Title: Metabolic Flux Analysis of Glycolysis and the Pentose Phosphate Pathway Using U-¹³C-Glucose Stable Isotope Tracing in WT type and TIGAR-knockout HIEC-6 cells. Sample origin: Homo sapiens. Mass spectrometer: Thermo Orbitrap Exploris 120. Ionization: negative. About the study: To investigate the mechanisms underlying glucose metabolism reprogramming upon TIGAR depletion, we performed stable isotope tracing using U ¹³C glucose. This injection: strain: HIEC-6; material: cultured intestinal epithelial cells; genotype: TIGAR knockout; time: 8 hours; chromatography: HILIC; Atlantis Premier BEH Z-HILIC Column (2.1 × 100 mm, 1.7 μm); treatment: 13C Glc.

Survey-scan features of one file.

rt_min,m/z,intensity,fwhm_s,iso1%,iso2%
4.35,343.1245,2.7e5,3,-,-
4.35,328.0449,2.2e5,5,-,-
4.35,335.1477,2.2e5,7,-,-
4.36,119.0170,9.3e5,4,-,-
4.36,143.9914,4.0e5,9,-,-
4.36,195.0614,2.4e5,2,-,-
4.36,351.0667,1.8e5,2,-,-
4.36,74.0247,8.4e5,3,-,-
4.36,305.0788,6.6e5,3,9,-
4.36,100.0404,2.9e5,3,-,-
4.36,668.9524,2.0e5,11,-,-
4.37,249.0163,4.9e5,3,-,-
4.37,203.0285,4.6e5,4,-,-
4.37,236.0879,2.0e5,2,-,-
4.37,221.0307,6.1e5,4,-,-
4.37,237.0915,2.2e5,4,-,-
4.37,290.0882,1.9e5,3,-,-
4.38,208.1190,2.7e5,4,-,-
4.38,98.9490,1.9e5,6,-,-
4.38,433.1940,1.8e5,2,-,-
4.38,119.0170,8.0e5,2,-,-
4.39,114.9493,4.0e5,3,-,-
4.39,117.9287,5.2e5,2,-,-
4.41,154.9474,3.7e5,4,-,-
4.42,238.9688,3.0e5,13,-,-
4.43,236.9713,1.6e6,9,-,-
4.43,751.9534,2.1e5,11,-,-
4.43,191.9838,6.7e5,13,-,-
4.43,114.9341,5.6e5,2,-,-
4.43,159.9392,3.8e5,5,-,-
4.43,118.9269,2.9e5,3,-,-
4.44,176.8952,2.6e5,2,-,-
4.44,304.9791,2.0e5,5,-,-
4.44,146.9660,4.1e5,3,-,-
4.44,115.9207,2.2e5,1,-,-
4.45,156.0278,1.3e6,1,-,-
4.45,82.9541,3.2e5,1,-,-
4.45,648.0463,2.6e5,2,-,-
4.45,672.0076,2.5e5,2,-,-
4.45,298.1296,2.4e5,9,-,-
4.45,237.9528,2.4e5,2,-,-
4.46,236.9528,1.4e6,2,-,-
4.46,196.9943,8.2e5,1,-,-
4.46,88.0404,5.8e5,1,-,-
4.46,320.0340,5.6e5,2,10,-
4.46,402.0370,5.5e5,2,10,-
4.46,178.9837,4.7e5,2,-,-
4.46,484.0401,3.7e5,2,-,-
4.46,238.0309,3.2e5,2,-,-
4.46,566.0433,2.9e5,2,19,-
4.46,135.0299,2.3e5,3,-,-
4.46,663.0572,2.2e5,2,-,-
4.46,687.0185,1.9e5,1,-,-
4.46,172.9579,1.3e6,2,-,-
4.46,171.0387,1.0e6,2,-,-
4.46,128.0353,6.3e5,1,-,-
4.46,314.9302,5.0e5,3,22,9
4.46,201.0710,4.7e5,2,-,-
4.46,118.9269,4.5e5,3,-,-
4.46,232.9247,3.7e5,2,-,-
4.46,215.0650,3.2e5,2,-,-
4.46,218.9422,3.2e5,3,-,-
4.46,417.0479,3.0e5,1,-,-
4.46,221.0307,3.0e5,2,-,-
4.46,499.0511,2.6e5,2,-,-
4.46,581.0542,2.5e5,2,-,-
4.46,156.9446,2.5e5,15,-,-
4.46,249.9867,2.4e5,2,-,-
4.46,335.0450,2.4e5,1,-,-
4.46,134.0472,2.2e5,11,-,-
4.46,190.9634,1.8e5,2,-,-
4.47,195.9058,1.9e6,3,10,3
4.47,117.9287,1.9e6,4,-,-
4.47,272.8832,1.4e6,2,-,-
4.47,114.9341,9.1e5,2,-,-
4.47,164.0387,7.6e5,3,-,-
4.47,192.9114,6.8e5,3,-,-
4.47,203.0285,5.4e5,2,-,-
4.47,176.8953,5.4e5,2,-,-
4.47,139.0434,3.6e5,3,-,-
4.47,83.0251,3.0e5,5,-,-
4.47,273.8831,2.8e5,2,-,-
4.47,265.9955,2.7e5,2,-,-
4.47,208.9740,2.7e5,2,-,-
4.47,196.9026,2.3e5,3,-,-
4.47,177.9031,1.8e5,3,-,-
4.47,109.0408,1.3e6,1,-,-
4.47,89.0244,5.1e5,4,-,-
4.47,250.9846,4.0e5,2,-,-
4.47,189.9656,3.7e5,3,-,-
4.47,85.0043,3.7e5,9,-,-
4.47,179.0561,2.8e5,3,-,-
4.47,73.0295,2.2e5,25,-,-
4.47,72.0091,1.9e5,4,-,-
4.48,195.0510,1.7e6,3,6,-
4.48,167.0438,1.5e6,1,-,-
4.48,88.0404,9.2e5,2,-,-
4.48,146.0589,6.5e5,1,-,-
4.48,413.0531,3.1e5,2,-,-
4.48,332.0899,2.9e5,2,-,-
4.48,92.0345,2.8e5,5,-,-
4.48,391.0712,2.7e5,1,-,-
4.48,428.0638,2.1e5,1,-,-
4.48,331.0501,2.1e5,2,-,-
4.48,487.1781,4.2e5,2,-,-
4.48,258.9870,3.0e5,2,-,-
4.48,499.1010,2.6e5,1,-,-
4.48,313.0984,2.6e5,4,-,-
4.48,269.0877,2.5e5,2,-,-
4.48,499.2182,2.3e5,4,-,-
4.48,276.0137,2.2e5,2,-,-
4.48,160.9355,1.5e6,6,-,-
4.48,322.1133,1.2e6,5,10,-
4.48,155.0656,4.0e5,4,-,-
4.48,335.0950,3.0e5,4,-,-
4.48,253.0864,2.6e5,3,-,-
4.48,259.9849,2.2e5,1,-,-
4.48,641.1251,2.1e5,1,-,-
4.49,251.0634,4.8e5,2,-,-
4.49,237.0915,2.8e5,5,-,-
4.49,183.9865,2.3e5,1,-,-
4.49,137.0357,1.8e5,5,-,-
4.49,147.0661,1.4e6,3,9,-
4.49,99.9496,1.0e6,1,-,-
4.49,731.2182,8.7e5,3,-,-
4.49,261.0027,3.2e5,5,-,-
4.49,671.1970,2.2e5,3,-,-
4.50,82.0298,5.1e5,3,-,-
4.50,829.2221,4.0e5,2,-,-
4.50,396.1194,2.2e5,4,-,-
4.50,516.0998,2.1e5,4,-,-
4.50,117.9191,1.8e5,2,-,-
4.50,817.2663,1.9e6,2,39,-
4.50,494.1174,1.5e6,2,26,-
4.50,985.3169,8.6e5,2,41,-
4.50,209.1547,3.8e5,5,-,-
4.50,998.2716,2.5e5,2,76,-
4.50,86.0247,2.3e5,2,-,-
4.50,997.2726,2.3e5,2,-,-
4.50,331.0220,1.9e5,3,-,-
4.51,101.0720,1.8e6,3,-,-
4.51,146.0590,1.7e6,3,-,-
4.51,99.9496,1.7e6,1,-,-
4.51,314.1103,1.2e6,3,-,-
4.51,125.0357,1.1e6,2,-,-
4.51,164.9762,1.0e6,2,-,-
4.51,201.0710,1.0e6,4,22,22
4.51,347.0506,9.6e5,3,11,39
4.51,348.0485,9.0e5,4,16,-
4.51,493.1199,8.6e5,2,-,-
4.51,132.9235,7.3e5,2,-,-
4.51,200.9973,7.1e5,2,-,-
4.51,116.9209,6.7e5,2,-,-
4.51,253.9875,6.5e5,2,-,-
4.51,99.9258,6.5e5,9,-,-
4.51,661.1710,6.2e5,2,-,-
4.51,329.0870,5.3e5,3,-,-
4.51,662.1688,5.2e5,2,53,-
4.51,98.9392,4.1e5,2,-,-
4.51,99.0564,3.5e5,2,-,-
4.51,228.0683,3.5e5,7,-,-
4.51,113.9262,2.8e5,3,-,-
4.51,102.9320,2.6e5,2,-,-
4.51,180.9923,2.3e5,2,-,-
4.51,357.0489,2.3e5,2,-,-
4.51,142.9442,2.2e5,2,-,-
4.51,244.9871,1.9e5,2,-,-
4.51,296.0866,1.8e5,3,-,-
4.51,497.1378,1.8e5,2,-,-
4.51,203.0866,1.9e6,3,-,-
4.51,243.9761,1.4e6,4,10,40
4.51,244.9740,1.4e6,4,10,-
4.51,84.0455,1.3e6,3,-,-
4.51,101.9338,1.0e6,2,-,-
4.51,262.0006,6.0e5,5,-,-
4.51,899.2693,5.2e5,3,41,-
4.51,183.9869,5.1e5,2,-,-
4.51,830.2207,4.7e5,3,57,-
4.51,665.1892,3.7e5,2,-,-
4.51,503.1460,2.9e5,4,-,-
4.51,199.9863,2.9e5,5,-,-
4.51,97.0407,2.4e5,2,-,-
4.51,371.0716,2.0e5,3,-,-
4.51,707.1736,1.9e5,2,-,-
4.51,313.9956,1.8e5,3,-,-
4.52,395.1160,1.0e6,4,-,-
4.52,330.0243,4.5e5,3,-,-
4.52,539.1226,2.5e5,3,-,-
4.52,563.1671,1.3e6,4,-,-
4.52,98.0247,3.0e5,4,-,-
4.53,813.2210,3.1e5,2,29,-
4.53,732.2212,2.2e5,4,52,-
4.53,645.1702,5.9e5,2,21,-
4.53,477.1191,5.5e5,3,16,-
4.53,295.1024,3.0e5,4,-,-
4.53,585.1488,2.6e5,3,-,-
4.53,167.0438,1.2e6,2,7,-
4.53,236.9713,7.5e5,1,-,-
4.53,559.1221,4.2e5,2,-,-
4.53,641.1253,2.9e5,2,-,-
4.53,727.1733,2.8e5,2,-,-
4.54,159.9392,8.4e5,9,-,-
4.54,309.0681,3.1e5,4,-,-
4.54,231.0428,2.7e5,4,25,-
4.54,581.1043,2.6e5,2,-,-
4.54,499.1012,2.5e5,2,-,-
4.54,417.0981,2.3e5,3,-,-
4.54,161.9357,2.0e5,5,-,-
4.54,114.9493,6.5e5,6,-,-
4.54,205.0175,2.6e5,7,-,-
4.54,331.0500,2.5e5,4,-,-
4.55,160.9355,1.8e6,4,-,-
4.55,203.0205,6.8e5,6,-,-
4.55,142.9250,4.3e5,4,-,-
4.55,249.0469,3.5e5,4,-,-
4.55,176.8952,3.0e5,1,-,-
4.55,473.0741,2.6e5,3,18,-
4.55,272.8832,6.4e5,2,-,-
4.55,413.0530,4.4e5,3,15,-
4.55,391.0711,3.3e5,3,-,-
4.55,555.0771,2.7e5,3,14,-
4.55,196.9027,1.9e5,2,23,-
4.56,146.0652,1.4e6,1,-,-
4.56,172.9579,3.2e5,4,-,-
4.56,195.9058,1.4e6,2,9,-
4.56,154.9474,5.7e5,4,-,-
4.56,387.0261,5.4e5,4,16,-
4.56,192.9114,5.0e5,2,-,-
4.56,238.9128,4.8e5,4,-,-
4.56,176.8953,3.7e5,1,-,-
4.56,551.0325,2.9e5,3,19,-
4.56,399.9797,2.8e5,4,-,-
4.56,495.0562,2.7e5,3,16,-
4.57,117.9287,1.8e6,3,-,-
4.57,134.8947,6.9e5,3,-,-
4.57,118.9269,4.4e5,4,-,-
4.57,236.9528,4.1e5,3,-,-
4.57,480.9852,2.1e5,3,-,-
4.57,136.8917,1.9e5,4,-,-
4.57,201.0255,1.1e6,4,-,-
4.57,142.0203,4.5e5,8,-,-
4.57,317.9768,3.6e5,6,-,-
4.57,305.0231,9.3e5,4,9,-
4.57,481.9828,3.8e5,3,-,-
4.57,469.0291,3.0e5,3,-,-
4.57,398.9819,1.9e5,4,-,-
4.58,171.0063,3.1e5,1,-,-
4.58,223.0200,7.3e5,6,-,-
4.58,271.0009,7.2e5,41,-,-
4.59,128.0354,9.8e5,4,-,-
4.59,481.0081,3.1e5,2,11,-
4.59,563.0113,1.9e5,2,-,-
4.59,146.0652,8.2e5,3,-,-
4.59,234.9990,2.6e5,4,-,-
4.59,399.0051,2.5e5,3,-,-
4.60,286.1021,1.9e6,2,11,-
4.60,168.0431,5.3e5,1,-,-
4.60,562.1258,2.8e5,3,24,-
4.60,374.0313,2.5e5,3,-,-
4.60,295.1025,1.9e5,2,-,-
4.60,402.1646,1.7e6,2,15,-
4.60,375.1538,5.6e5,2,-,-
4.60,253.0094,2.9e5,3,-,-
4.61,131.0462,1.6e6,1,-,-
4.61,398.1197,1.5e6,3,15,4
4.61,171.0064,1.0e6,3,-,-
4.61,655.2227,1.0e6,2,21,-
4.61,209.1547,6.3e5,4,-,-
4.61,319.0912,3.7e5,2,-,-
4.61,292.0722,2.6e5,3,-,-
4.61,819.2289,2.5e5,2,-,-
4.61,253.1445,2.5e5,5,29,-
4.61,197.0220,2.2e5,3,-,-
4.61,573.2195,1.8e6,2,19,-
4.61,236.9713,1.3e6,7,-,-
4.61,201.0255,1.0e6,5,-,-
4.61,152.9958,8.9e5,3,-,-
4.61,319.1268,6.3e5,3,-,-
4.61,175.0724,5.6e5,2,-,-
4.61,259.0911,4.3e5,2,-,-
4.61,257.0431,3.8e5,3,-,-
4.61,994.3284,2.8e5,2,25,-
4.61,852.3042,2.2e5,2,20,-
4.61,324.0829,2.1e5,3,-,-
4.62,245.0900,1.8e6,3,5,-
4.62,737.2259,7.9e5,3,-,-
4.62,830.3224,6.8e5,2,32,9
4.62,113.0357,6.5e5,2,-,-
4.62,78.9590,6.3e5,3,-,-
4.62,168.0431,6.0e5,2,-,-
4.62,912.3254,5.9e5,2,24,10
4.62,299.0972,5.6e5,2,14,-
4.62,480.1228,4.7e5,4,-,-
4.62,299.1017,3.1e5,3,-,-
4.62,388.1490,3.0e5,2,18,-
4.62,428.1092,3.0e5,2,-,-
4.62,243.0769,2.9e5,3,-,-
4.62,433.0552,2.8e5,3,-,-
4.62,293.1757,2.5e5,4,19,-
4.62,114.0197,2.4e5,3,-,-
4.62,492.0786,2.3e5,2,31,-
4.62,574.1048,2.2e5,3,19,-
4.62,359.0185,2.1e5,3,-,-
4.62,656.1079,2.1e5,3,-,-
4.62,78.9582,1.9e5,3,-,-
4.62,378.1518,6.1e5,3,15,-
4.62,283.2643,2.4e5,75,-,-
4.63,186.0384,9.7e5,1,-,-
4.63,72.0091,6.6e5,1,-,-
4.64,281.0868,1.3e6,4,-,-
4.64,247.0337,2.6e5,3,-,-
4.64,298.0310,2.0e5,2,-,-
4.65,219.9762,5.3e5,5,-,-
4.65,107.0454,4.8e5,4,-,-
4.65,105.0387,1.4e6,3,-,-
4.65,72.0091,1.1e6,3,-,-
4.65,146.9396,2.0e5,4,-,-
4.65,221.9717,1.9e5,4,-,-
4.66,234.0699,1.2e6,3,5,-
4.66,265.9955,6.8e5,3,5,-
4.66,264.9976,4.5e5,3,-,-
4.66,371.0379,4.3e5,2,-,-
4.66,232.0570,3.6e5,3,-,-
4.66,201.0493,3.0e5,3,-,-
4.66,144.0278,2.9e5,5,-,-
4.66,477.0691,2.4e5,4,-,-
4.66,440.0875,1.9e5,2,-,-
4.66,220.9740,4.6e5,5,-,-
4.66,144.9441,3.9e5,4,-,-
4.66,358.0844,2.1e5,2,-,-
4.67,446.1515,5.4e5,4,24,-
4.67,115.9207,4.8e5,3,-,-
4.67,217.0637,3.5e5,2,-,-
4.67,395.0659,2.4e5,3,-,-
4.67,266.9931,2.1e5,2,-,-
4.67,522.0903,2.0e5,2,24,-
4.67,134.8947,9.6e5,1,-,-
4.67,100.9336,6.1e5,4,-,-
4.67,168.9894,5.0e5,30,-,-
4.67,458.1918,4.6e5,3,-,-
4.67,350.0445,2.5e5,4,-,-
4.67,559.0720,2.0e5,3,-,-
4.68,114.9341,5.0e5,2,-,-
4.68,161.9939,4.4e5,3,-,-
4.68,192.9113,4.1e5,2,-,-
4.68,432.0476,2.8e5,4,-,-
4.68,268.0415,2.4e5,6,-,-
4.69,186.0384,1.5e6,5,-,-
4.69,154.9474,2.0e5,5,-,-
4.70,196.9026,2.2e5,4,-,-
4.70,196.9101,1.9e5,3,-,-
4.70,118.9269,3.6e5,4,-,-
4.71,176.8953,4.9e5,4,-,-
4.71,195.9058,1.6e6,4,-,-
4.71,117.9287,1.4e6,3,-,-
4.71,272.8832,7.1e5,4,-,-
4.71,161.0455,3.5e5,1,-,-
4.71,189.0130,7.5e5,2,-,-
4.71,192.9114,5.7e5,2,-,-
4.72,186.0384,7.7e5,2,-,-
4.72,154.0622,4.5e5,2,-,-
4.72,215.0328,6.7e5,2,8,32
4.72,161.0456,5.0e5,2,-,-
4.72,242.9602,2.6e5,2,-,-
4.72,279.9808,2.3e5,2,-,-
4.72,284.9196,1.8e5,5,-,-
4.73,172.1091,5.5e5,1,-,-
4.73,239.0772,5.3e5,2,9,-
4.73,199.0916,4.0e5,1,-,-
4.73,308.0988,3.3e5,3,-,-
4.73,162.0682,2.6e5,2,-,-
4.73,87.0561,1.9e5,2,-,-
4.73,180.0778,3.7e5,1,-,-
4.73,286.1240,3.1e5,3,-,-
4.73,87.0087,2.2e5,2,-,-
4.73,100.9336,1.9e5,5,-,-
4.74,127.0513,8.4e5,1,-,-
4.74,236.9712,1.3e6,1,-,-
4.74,160.9355,5.1e5,9,-,-
4.74,333.0433,1.9e5,3,-,-
4.75,343.1234,1.6e6,3,-,-
4.75,238.0809,5.0e5,4,-,-
4.75,88.0404,1.9e5,8,-,-
4.75,180.0778,7.4e5,2,-,-
4.75,87.0563,7.3e5,2,-,-
4.75,199.0724,4.7e5,2,-,-
4.75,537.1903,4.6e5,2,22,-
4.75,333.0376,3.4e5,3,18,20
4.76,172.1091,1.8e6,2,-,-
4.76,317.0242,1.2e6,3,-,-
4.76,104.0353,9.4e5,2,-,-
4.76,314.0298,8.8e5,3,-,-
4.76,334.0353,5.4e5,5,13,-
4.76,320.0840,4.0e5,4,-,-
4.76,274.0576,3.9e5,3,12,-
4.76,619.1934,2.8e5,2,-,-
4.76,694.2750,2.8e5,2,39,-
4.76,558.2150,2.6e5,4,-,-
4.76,493.1172,2.4e5,2,-,-
4.76,377.0612,2.2e5,4,-,-
